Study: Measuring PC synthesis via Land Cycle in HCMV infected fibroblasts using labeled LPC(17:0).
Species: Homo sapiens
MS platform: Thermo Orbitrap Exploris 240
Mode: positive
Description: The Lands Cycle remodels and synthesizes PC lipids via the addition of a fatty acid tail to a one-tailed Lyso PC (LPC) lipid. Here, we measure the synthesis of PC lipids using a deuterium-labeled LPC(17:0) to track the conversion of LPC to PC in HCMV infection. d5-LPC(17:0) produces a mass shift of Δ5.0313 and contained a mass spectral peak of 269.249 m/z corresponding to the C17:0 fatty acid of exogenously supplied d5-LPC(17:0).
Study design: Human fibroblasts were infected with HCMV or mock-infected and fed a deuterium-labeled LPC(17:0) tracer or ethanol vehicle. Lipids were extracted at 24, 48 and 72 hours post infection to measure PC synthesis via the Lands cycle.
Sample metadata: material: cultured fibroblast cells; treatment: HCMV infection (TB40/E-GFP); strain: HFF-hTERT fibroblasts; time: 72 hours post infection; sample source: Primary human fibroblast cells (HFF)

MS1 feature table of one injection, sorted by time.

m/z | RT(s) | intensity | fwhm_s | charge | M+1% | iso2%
209.1171 | 39 | 7.6e4 | 12 | - | - | -
432.6935 | 86 | 1.4e5 | 15 | - | - | -
772.5306 | 86 | 2.3e5 | 12 | - | - | -
430.6965 | 86 | 1.4e5 | 13 | - | - | -
490.6521 | 86 | 1.3e5 | 15 | - | - | -
788.4326 | 86 | 1.2e5 | 12 | - | - | -
515.6741 | 86 | 1.1e5 | 12 | - | - | -
764.6169 | 86 | 1.0e5 | 7 | - | - | -
778.5214 | 86 | 8.2e4 | 9 | - | - | -
434.6906 | 86 | 7.9e4 | 12 | - | - | -
836.4055 | 86 | 7.4e4 | 13 | - | - | -
782.4414 | 87 | 5.7e5 | 13 | 1 | 17 | 77
774.5275 | 87 | 2.5e5 | 9 | - | - | -
779.4831 | 87 | 2.4e5 | 11 | - | - | -
724.4832 | 87 | 1.7e5 | 7 | - | - | -
958.3141 | 87 | 1.7e5 | 12 | - | - | -
608.5663 | 87 | 1.6e5 | 12 | - | - | -
840.3996 | 87 | 1.5e5 | 12 | - | - | -
664.5277 | 87 | 1.5e5 | 10 | - | - | -
459.7126 | 87 | 1.5e5 | 12 | - | - | -
666.5249 | 87 | 1.4e5 | 14 | - | - | -
797.5526 | 87 | 1.3e5 | 12 | - | - | -
256.8207 | 87 | 1.2e5 | 14 | - | - | -
399.7569 | 87 | 1.2e5 | 12 | - | - | -
668.5218 | 87 | 1.0e5 | 9 | - | - | -
760.6228 | 87 | 1.0e5 | 12 | - | - | -
573.6326 | 87 | 9.9e4 | 17 | - | - | -
662.5306 | 87 | 9.6e4 | 13 | - | - | -
1041.2947 | 87 | 9.6e4 | 16 | - | - | -
962.3082 | 87 | 9.5e4 | 10 | - | - | -
844.3936 | 87 | 9.4e4 | 12 | - | - | -
1302.0734 | 87 | 9.2e4 | 10 | - | - | -
1298.1536 | 87 | 9.1e4 | 12 | - | - | -
726.4802 | 87 | 8.7e4 | 13 | - | - | -
794.5946 | 87 | 8.6e4 | 13 | - | - | -
1293.1980 | 87 | 8.5e4 | 10 | - | - | -
754.4606 | 87 | 8.5e4 | 6 | - | - | -
809.4244 | 87 | 8.1e4 | 3 | 1 | 79 | -
660.6071 | 87 | 7.7e4 | 17 | - | - | -
796.5913 | 87 | 6.9e4 | 9 | - | - | -
720.4889 | 87 | 6.9e4 | 7 | - | - | -
778.4474 | 88 | 2.4e5 | 14 | 1 | 27 | -
898.3581 | 88 | 1.9e5 | 10 | - | - | -
842.3966 | 88 | 1.6e5 | 9 | - | - | -
900.3552 | 88 | 1.6e5 | 13 | - | - | -
767.5757 | 88 | 1.5e5 | 10 | - | - | -
802.5086 | 88 | 1.5e5 | 13 | - | - | -
776.5244 | 88 | 1.4e5 | 12 | - | - | -
548.6108 | 88 | 1.4e5 | 12 | - | - | -
765.5784 | 88 | 1.3e5 | 8 | - | - | -
1304.0705 | 88 | 1.3e5 | 8 | - | - | -
838.4027 | 88 | 1.3e5 | 9 | - | - | -
1305.1057 | 88 | 1.2e5 | 8 | - | - | -
546.6138 | 88 | 1.2e5 | 12 | - | - | -
604.5723 | 88 | 1.1e5 | 14 | - | - | -
372.7379 | 88 | 1.1e5 | 12 | - | - | -
517.6711 | 88 | 1.1e5 | 12 | - | - | -
954.3200 | 88 | 1.1e5 | 12 | - | - | -
769.5731 | 88 | 1.1e5 | 10 | - | - | -
1322.2130 | 88 | 1.0e5 | 8 | - | - | -
689.5494 | 88 | 1.0e5 | 11 | - | - | -
577.6267 | 88 | 9.2e4 | 21 | - | - | -
1339.0770 | 88 | 9.0e4 | 12 | - | - | -
762.6197 | 88 | 8.8e4 | 12 | - | - | -
1296.1565 | 88 | 8.8e4 | 12 | - | - | -
1014.2756 | 88 | 8.5e4 | 11 | - | - | -
428.6994 | 88 | 8.5e4 | 12 | - | - | -
1328.1300 | 88 | 8.3e4 | 10 | - | - | -
1360.1051 | 88 | 8.2e4 | 13 | - | - | -
757.6646 | 88 | 8.0e4 | 10 | - | - | -
1010.3548 | 88 | 7.9e4 | 18 | - | - | -
749.5050 | 88 | 7.9e4 | 16 | - | - | -
600.6516 | 88 | 7.1e4 | 16 | - | - | -
753.4621 | 88 | 7.0e4 | 7 | - | - | -
783.4769 | 88 | 7.0e4 | 10 | - | - | -
397.7599 | 88 | 6.8e4 | 15 | - | - | -
1308.0643 | 89 | 2.7e5 | 9 | - | - | -
775.4889 | 89 | 2.4e5 | 10 | - | - | -
1306.0673 | 89 | 2.1e5 | 9 | - | - | -
1335.0835 | 89 | 1.6e5 | 12 | - | - | -
575.6296 | 89 | 1.5e5 | 16 | - | - | -
722.4861 | 89 | 1.2e5 | 9 | 1 | 62 | -
806.5022 | 89 | 1.2e5 | 13 | - | - | -
1016.2726 | 89 | 1.1e5 | 12 | - | - | -
1300.1499 | 89 | 1.0e5 | 9 | - | - | -
811.4210 | 89 | 1.0e5 | 11 | 1 | 77 | 57
799.5496 | 89 | 1.0e5 | 12 | - | - | -
1314.0552 | 89 | 9.3e4 | 11 | - | - | -
1291.2015 | 89 | 8.6e4 | 10 | - | - | -
658.6101 | 89 | 8.3e4 | 12 | - | - | -
751.5019 | 89 | 8.0e4 | 19 | - | - | -
1318.2196 | 89 | 8.0e4 | 10 | - | - | -
795.5554 | 89 | 7.8e4 | 9 | - | - | -
1295.1948 | 89 | 6.9e4 | 13 | - | - | -
780.4445 | 90 | 4.3e5 | 16 | 1 | 26 | -
777.4861 | 90 | 2.8e5 | 13 | 1 | 23 | -
809.4604 | 90 | 2.6e5 | 18 | - | - | -
956.3171 | 90 | 1.9e5 | 12 | - | - | -
770.5335 | 90 | 1.7e5 | 11 | - | - | -
960.3110 | 90 | 1.3e5 | 11 | - | - | -
457.7155 | 90 | 1.3e5 | 16 | - | - | -
804.5054 | 90 | 1.2e5 | 13 | - | - | -
896.3614 | 90 | 1.2e5 | 13 | - | - | -
801.5463 | 90 | 1.1e5 | 9 | - | - | -
1043.2917 | 90 | 1.0e5 | 13 | - | - | -
693.5435 | 90 | 9.9e4 | 19 | - | - | -
902.3522 | 90 | 9.6e4 | 12 | - | - | -
923.3798 | 90 | 9.6e4 | 13 | - | - | -
763.5813 | 90 | 8.5e4 | 7 | - | - | -
1302.1472 | 90 | 7.6e4 | 9 | - | - | -
610.5632 | 90 | 7.5e4 | 14 | - | - | -
1332.1240 | 90 | 7.5e4 | 12 | - | - | -
1368.0199 | 90 | 7.4e4 | 10 | - | - | -
1045.2888 | 90 | 7.3e4 | 17 | - | - | -
794.9522 | 90 | 7.0e4 | 10 | - | - | -
1126.2723 | 90 | 6.8e4 | 14 | - | - | -
1364.0992 | 90 | 6.8e4 | 12 | - | - | -
786.4355 | 91 | 2.4e5 | 13 | - | - | -
807.4634 | 91 | 2.4e5 | 20 | - | - | -
1310.0614 | 91 | 2.3e5 | 12 | - | - | -
606.5693 | 91 | 1.9e5 | 14 | - | - | -
1312.0584 | 91 | 1.8e5 | 9 | - | - | -
811.4575 | 91 | 1.8e5 | 19 | - | - | -
781.4800 | 91 | 1.6e5 | 12 | - | - | -
633.5881 | 91 | 1.6e5 | 12 | - | - | -
488.6551 | 91 | 1.3e5 | 13 | - | - | -
635.5851 | 91 | 1.3e5 | 16 | - | - | -
805.4662 | 91 | 1.3e5 | 20 | - | - | -
985.3330 | 91 | 1.3e5 | 12 | - | - | -
691.5466 | 91 | 1.3e5 | 16 | - | - | -
867.4185 | 91 | 1.3e5 | 10 | 1 | 33 | 78
1301.1121 | 91 | 1.3e5 | 7 | - | - | -
927.3742 | 91 | 1.1e5 | 13 | - | - | -
836.4789 | 91 | 1.1e5 | 16 | - | - | -
1331.0895 | 91 | 1.0e5 | 12 | - | - | -
773.4921 | 91 | 9.7e4 | 13 | - | - | -
865.4218 | 91 | 9.5e4 | 14 | 1 | 87 | -
1299.1148 | 91 | 9.4e4 | 12 | - | - | -
981.3389 | 91 | 9.4e4 | 15 | - | - | -
800.5114 | 91 | 8.4e4 | 7 | - | - | -
834.4822 | 91 | 8.4e4 | 29 | - | - | -
492.6491 | 91 | 8.2e4 | 11 | - | - | -
1068.3142 | 91 | 8.1e4 | 14 | - | - | -
1325.1711 | 91 | 8.0e4 | 11 | - | - | -
1330.1277 | 91 | 8.0e4 | 12 | - | - | -
950.3994 | 91 | 7.9e4 | 13 | - | - | -
768.5367 | 91 | 7.8e4 | 12 | - | - | -
1327.1685 | 91 | 7.8e4 | 9 | - | - | -
374.7350 | 91 | 7.7e4 | 21 | - | - | -
952.3964 | 91 | 7.4e4 | 8 | - | - | -
1297.1923 | 91 | 7.2e4 | 11 | - | - | -
370.2588 | 91 | 7.2e4 | 16 | - | - | -
602.6485 | 91 | 7.1e4 | 12 | - | - | -
824.9302 | 91 | 7.0e4 | 12 | - | - | -
1307.1022 | 91 | 7.0e4 | 12 | - | - | -
863.4245 | 91 | 7.0e4 | 12 | - | - | -
1303.1088 | 91 | 1.4e5 | 9 | - | - | -
550.6079 | 91 | 1.3e5 | 9 | - | - | -
792.5972 | 91 | 9.5e4 | 13 | - | - | -
813.4546 | 91 | 9.2e4 | 21 | - | - | -
987.3300 | 91 | 8.5e4 | 19 | - | - | -
1294.1592 | 91 | 7.7e4 | 9 | - | - | -
1066.3173 | 91 | 7.4e4 | 17 | - | - | -
1362.1018 | 91 | 7.2e4 | 21 | - | - | -
929.3711 | 91 | 7.1e4 | 14 | - | - | -
455.7184 | 91 | 7.0e4 | 31 | - | - | -
335.1059 | 92 | 1.4e5 | 15 | - | - | -
631.5910 | 92 | 1.3e5 | 16 | - | - | -
925.3769 | 92 | 1.2e5 | 14 | - | - | -
1337.0797 | 92 | 1.2e5 | 11 | - | - | -
216.9226 | 92 | 9.3e4 | 28 | - | - | -
894.4373 | 92 | 7.6e4 | 14 | - | - | -
254.8236 | 92 | 7.4e4 | 30 | - | - | -
353.2223 | 93 | 2.4e5 | 20 | 1 | 27 | -
1333.0861 | 93 | 1.3e5 | 12 | - | - | -
355.0634 | 93 | 8.0e4 | 15 | - | - | -
1130.2665 | 93 | 6.7e4 | 17 | - | - | -
1070.3114 | 93 | 6.7e4 | 14 | - | - | -
983.3361 | 94 | 1.4e5 | 13 | - | - | -
685.2837 | 94 | 8.2e4 | 6 | - | - | -
357.0879 | 94 | 7.9e4 | 15 | - | - | -
229.1046 | 95 | 1.8e5 | 17 | - | - | -
520.1688 | 95 | 1.8e5 | 21 | - | - | -
401.7541 | 96 | 7.0e4 | 30 | - | - | -
367.1321 | 96 | 2.4e5 | 31 | - | - | -
217.1046 | 96 | 1.1e5 | 14 | - | - | -
233.0775 | 96 | 9.3e4 | 5 | - | - | -
209.0784 | 96 | 8.6e4 | 15 | - | - | -
718.5654 | 96 | 7.1e4 | 27 | - | - | -
470.1138 | 96 | 6.8e4 | 14 | - | - | -
215.1253 | 97 | 8.0e5 | 14 | 1 | 9 | -
211.0941 | 97 | 1.5e5 | 24 | - | - | -
201.0905 | 97 | 1.1e5 | 12 | - | - | -
245.0977 | 97 | 7.2e4 | 14 | - | - | -
223.0941 | 98 | 1.4e5 | 17 | - | - | -
423.2142 | 98 | 1.4e5 | 22 | - | - | -
257.0995 | 98 | 9.7e4 | 20 | - | - | -
239.0890 | 98 | 9.1e4 | 20 | - | - | -
225.1097 | 99 | 2.1e5 | 21 | - | - | -
356.2795 | 100 | 7.3e5 | 20 | 1 | 25 | -
331.2090 | 100 | 2.1e5 | 12 | - | - | -
363.1777 | 100 | 1.8e5 | 14 | - | - | -
317.1742 | 100 | 1.3e5 | 15 | - | - | -
413.2662 | 100 | 1.2e5 | 25 | - | - | -
489.2246 | 100 | 1.2e5 | 27 | - | - | -
259.1323 | 100 | 1.0e5 | 11 | - | - | -
295.1514 | 100 | 8.1e4 | 22 | - | - | -
521.1722 | 100 | 7.1e4 | 15 | - | - | -
241.1046 | 100 | 1.6e5 | 19 | - | - | -
469.1104 | 100 | 1.6e5 | 18 | - | - | -
281.1358 | 100 | 1.1e5 | 24 | - | - | -
321.0944 | 100 | 1.0e5 | 16 | - | - | -
253.1046 | 100 | 9.9e4 | 17 | - | - | -
267.1201 | 100 | 8.8e4 | 25 | - | - | -
363.1566 | 100 | 7.6e4 | 20 | - | - | -
333.1308 | 101 | 1.4e5 | 18 | - | - | -
431.0948 | 101 | 1.3e5 | 16 | 1 | 33 | -
255.1202 | 101 | 1.1e5 | 21 | - | - | -
386.2901 | 102 | 1.4e5 | 21 | - | - | -
309.1267 | 102 | 1.3e5 | 21 | - | - | -
370.2951 | 102 | 1.1e5 | 16 | - | - | -
213.1097 | 102 | 8.1e4 | 17 | - | - | -
266.1726 | 103 | 4.4e5 | 17 | - | - | -
233.0784 | 103 | 2.7e5 | 7 | - | - | -
257.1359 | 103 | 1.6e5 | 12 | - | - | -
237.1097 | 103 | 1.6e5 | 19 | - | - | -
287.1464 | 103 | 1.1e5 | 13 | - | - | -
309.2270 | 103 | 1.1e5 | 26 | - | - | -
227.1254 | 103 | 1.1e5 | 18 | - | - | -
269.1358 | 103 | 1.1e5 | 29 | - | - | -
243.1202 | 103 | 1.0e5 | 12 | - | - | -
226.9515 | 103 | 7.7e4 | 29 | - | - | -
271.1515 | 103 | 7.1e4 | 13 | - | - | -
611.2460 | 103 | 7.0e4 | 10 | - | - | -
315.1776 | 104 | 2.1e5 | 16 | - | - | -
389.2510 | 104 | 1.5e5 | 9 | - | - | -
233.0783 | 105 | 1.8e5 | 7 | - | - | -
282.2038 | 105 | 1.6e5 | 14 | - | - | -
448.2960 | 105 | 7.8e4 | 17 | - | - | -
267.1565 | 106 | 1.0e5 | 28 | - | - | -
265.1409 | 107 | 1.4e5 | 21 | - | - | -
426.3141 | 107 | 1.0e5 | 20 | - | - | -
353.1165 | 107 | 6.8e4 | 17 | - | - | -
447.2927 | 108 | 3.9e5 | 10 | - | - | -
451.2301 | 108 | 1.9e5 | 13 | - | - | -
250.1777 | 108 | 1.6e5 | 13 | - | - | -
483.2716 | 108 | 1.1e5 | 30 | - | - | -
281.1721 | 109 | 9.3e4 | 23 | - | - | -
267.1760 | 109 | 8.6e4 | 16 | - | - | -
309.1671 | 109 | 6.9e4 | 16 | - | - | -
261.1096 | 109 | 3.2e5 | 12 | 1 | 25 | -
277.1771 | 109 | 2.1e5 | 12 | - | - | -
209.1148 | 109 | 1.4e5 | 16 | - | - | -
425.3108 | 110 | 4.9e5 | 27 | - | - | -
505.3345 | 110 | 3.6e5 | 10 | 1 | 41 | -
495.1260 | 110 | 2.3e5 | 8 | - | - | -
251.1253 | 110 | 1.8e5 | 23 | - | - | -
486.3635 | 110 | 1.4e5 | 26 | - | - | -
241.1410 | 110 | 1.4e5 | 12 | - | - | -
239.1254 | 110 | 1.3e5 | 21 | - | - | -
381.1672 | 110 | 9.7e4 | 30 | - | - | -
255.1566 | 110 | 9.3e4 | 15 | - | - | -
279.1564 | 110 | 9.2e4 | 25 | - | - | -
211.1305 | 110 | 8.8e4 | 16 | - | - | -
293.1721 | 110 | 8.4e4 | 17 | - | - | -
225.1467 | 110 | 6.9e4 | 18 | - | - | -
237.1461 | 111 | 1.7e5 | 25 | - | - | -
384.2956 | 111 | 1.6e5 | 24 | - | - | -
253.1410 | 111 | 1.5e5 | 22 | - | - | -
283.1514 | 111 | 8.8e4 | 21 | - | - | -
435.2352 | 112 | 1.5e5 | 11 | - | - | -
217.1070 | 112 | 9.0e4 | 23 | - | - | -
223.1305 | 113 | 1.7e5 | 14 | - | - | -
239.1617 | 113 | 8.1e4 | 17 | - | - | -
483.3525 | 114 | 3.5e5 | 7 | - | - | -
441.2247 | 114 | 2.3e5 | 25 | - | - | -
823.3135 | 114 | 1.4e5 | 11 | 1 | 45 | -
440.2120 | 114 | 3.4e5 | 8 | 1 | 33 | -
507.1986 | 114 | 1.1e5 | 5 | - | - | -
307.1880 | 114 | 7.7e4 | 16 | - | - | -
502.2433 | 114 | 7.7e4 | 3 | - | - | -
388.2458 | 115 | 2.8e5 | 4 | - | - | -
317.1358 | 115 | 1.8e5 | 8 | - | - | -
226.1801 | 115 | 1.6e5 | 27 | - | - | -
245.0784 | 115 | 1.3e5 | 25 | - | - | -
309.2036 | 115 | 7.5e4 | 14 | - | - | -
366.2638 | 116 | 9.8e5 | 12 | 1 | 23 | -
333.1671 | 116 | 3.3e5 | 7 | - | - | -
317.1721 | 116 | 2.2e5 | 6 | - | - | -
328.1446 | 116 | 1.9e5 | 19 | - | - | -
274.2739 | 116 | 1.7e5 | 6 | - | - | -
299.1615 | 116 | 1.1e5 | 5 | - | - | -
349.1232 | 116 | 8.3e4 | 26 | - | - | -
247.1071 | 116 | 8.1e4 | 12 | - | - | -
255.1588 | 116 | 7.3e4 | 19 | - | - | -
777.4860 | 117 | 2.6e5 | 5 | - | - | -
473.1440 | 117 | 2.4e5 | 28 | 1 | 35 | -
277.1796 | 117 | 1.4e5 | 12 | - | - | -
221.1171 | 117 | 1.3e5 | 7 | - | - | -
770.5335 | 117 | 1.2e5 | 8 | - | - | -
484.2690 | 117 | 1.2e5 | 7 | - | - | -
206.1306 | 117 | 9.0e4 | 9 | - | - | -
398.2537 | 117 | 8.8e4 | 21 | - | - | -
763.5810 | 117 | 7.1e4 | 5 | - | - | -
311.1852 | 118 | 6.1e5 | 19 | 1 | 19 | -
430.1212 | 118 | 4.9e5 | 26 | - | - | -
772.5305 | 118 | 1.8e5 | 7 | - | - | -
281.1019 | 118 | 1.5e5 | 26 | - | - | -
779.4831 | 118 | 1.5e5 | 6 | - | - | -
769.5724 | 118 | 1.5e5 | 8 | - | - | -
762.6199 | 118 | 1.3e5 | 4 | - | - | -
768.5364 | 118 | 9.8e4 | 9 | - | - | -
764.6166 | 118 | 9.6e4 | 9 | - | - | -
309.1307 | 118 | 9.0e4 | 10 | - | - | -
724.4831 | 118 | 8.6e4 | 5 | - | - | -
349.1984 | 118 | 8.1e4 | 21 | - | - | -
1310.0611 | 118 | 7.5e4 | 5 | - | - | -
237.1120 | 119 | 1.4e5 | 7 | - | - | -
219.1741 | 119 | 1.3e5 | 6 | - | - | -
765.5782 | 119 | 1.2e5 | 8 | - | - | -
432.6936 | 119 | 1.2e5 | 10 | - | - | -
773.4920 | 119 | 1.2e5 | 9 | - | - | -
329.0050 | 119 | 1.1e5 | 11 | - | - | -
223.1692 | 119 | 1.1e5 | 16 | - | - | -
760.6229 | 119 | 9.0e4 | 12 | - | - | -
757.6645 | 119 | 8.6e4 | 5 | - | - | -
706.3063 | 119 | 8.3e4 | 30 | - | - | -
546.6137 | 119 | 8.2e4 | 14 | - | - | -
492.6491 | 119 | 7.4e4 | 7 | - | - | -
759.6612 | 119 | 7.1e4 | 9 | - | - | -
265.1798 | 119 | 1.6e5 | 5 | - | - | -
530.2382 | 119 | 1.4e5 | 12 | - | - | -
498.3039 | 119 | 1.4e5 | 7 | - | - | -
767.5750 | 119 | 1.2e5 | 7 | - | - | -
225.1483 | 119 | 1.0e5 | 7 | - | - | -
237.1849 | 119 | 9.5e4 | 30 | - | - | -
255.1227 | 119 | 9.5e4 | 15 | - | - | -
293.1745 | 119 | 9.4e4 | 7 | - | - | -
561.4291 | 119 | 9.1e4 | 3 | - | - | -
209.1536 | 119 | 7.8e4 | 30 | - | - | -
299.0616 | 119 | 7.8e4 | 11 | - | - | -
305.2110 | 119 | 7.2e4 | 16 | - | - | -
446.1444 | 120 | 8.6e5 | 26 | 1 | 43 | -
484.2882 | 120 | 8.2e5 | 25 | 1 | 25 | -
483.2918 | 120 | 4.4e5 | 25 | 1 | 32 | 47
818.3582 | 120 | 3.6e5 | 29 | - | - | -
259.1691 | 120 | 2.1e5 | 17 | - | - | -
209.1172 | 120 | 2.0e5 | 17 | - | - | -
484.3558 | 120 | 1.3e5 | 23 | - | - | -
239.1642 | 120 | 9.3e4 | 16 | - | - | -
444.3436 | 120 | 8.6e4 | 14 | - | - | -
686.3211 | 120 | 7.9e4 | 17 | - | - | -
291.1954 | 120 | 7.7e4 | 20 | - | - | -
612.1707 | 120 | 7.3e4 | 30 | - | - | -
514.3006 | 120 | 7.2e4 | 11 | - | - | -
541.3944 | 121 | 4.3e5 | 28 | 1 | 41 | -
444.2403 | 121 | 3.9e5 | 16 | 1 | 24 | 80
498.3787 | 121 | 3.8e5 | 23 | 1 | 44 | -
311.1294 | 121 | 2.3e5 | 25 | - | - | -
218.1539 | 121 | 1.7e5 | 22 | - | - | -
454.2969 | 121 | 1.4e5 | 8 | - | - | -
417.2247 | 121 | 1.1e5 | 5 | - | - | -
418.1967 | 121 | 1.1e5 | 15 | - | - | -
431.1240 | 121 | 8.3e4 | 25 | - | - | -
458.2919 | 121 | 7.4e4 | 13 | - | - | -
463.2470 | 121 | 7.0e4 | 8 | - | - | -
489.2436 | 122 | 3.0e5 | 30 | 1 | 28 | -
435.2142 | 122 | 2.0e5 | 28 | 1 | 26 | -
544.4053 | 122 | 1.8e5 | 26 | 1 | 45 | -
277.1434 | 122 | 1.6e5 | 15 | - | - | -
209.0597 | 122 | 1.2e5 | 20 | - | - | -
403.2665 | 122 | 8.3e4 | 7 | - | - | -
456.3318 | 122 | 8.0e4 | 14 | - | - | -
295.1892 | 122 | 7.8e4 | 32 | - | - | -
482.3284 | 122 | 7.4e4 | 8 | - | - | -
219.1742 | 123 | 1.5e5 | 22 | - | - | -
490.1706 | 123 | 1.5e5 | 23 | - | - | -
327.0079 | 123 | 1.1e5 | 14 | - | - | -
498.3635 | 123 | 1.1e5 | 21 | - | - | -
387.1802 | 123 | 8.7e4 | 24 | - | - | -
603.4504 | 123 | 7.4e4 | 21 | - | - | -
374.7349 | 123 | 6.8e4 | 16 | - | - | -
819.3616 | 123 | 1.8e5 | 25 | - | - | -
293.1747 | 123 | 1.1e5 | 6 | - | - | -
483.3525 | 124 | 4.2e5 | 21 | - | - | -
563.3762 | 124 | 1.2e5 | 16 | - | - | -
605.3270 | 124 | 1.2e5 | 24 | - | - | -
382.2952 | 124 | 8.9e4 | 15 | - | - | -
310.1333 | 124 | 8.1e4 | 24 | - | - | -
460.2142 | 124 | 7.9e4 | 11 | - | - | -
527.2988 | 124 | 7.3e4 | 11 | - | - | -
207.1743 | 124 | 7.2e4 | 21 | - | - | -
660.4888 | 125 | 1.7e5 | 25 | - | - | -
205.1223 | 125 | 9.8e4 | 14 | - | - | -
496.3632 | 125 | 6.8e4 | 21 | - | - | -
253.1798 | 126 | 1.2e5 | 12 | - | - | -
415.2115 | 126 | 8.4e4 | 21 | - | - | -
602.4470 | 127 | 1.9e5 | 24 | - | - | -
379.2479 | 127 | 1.7e5 | 24 | 1 | 36 | -
528.2951 | 127 | 1.0e5 | 30 | - | - | -
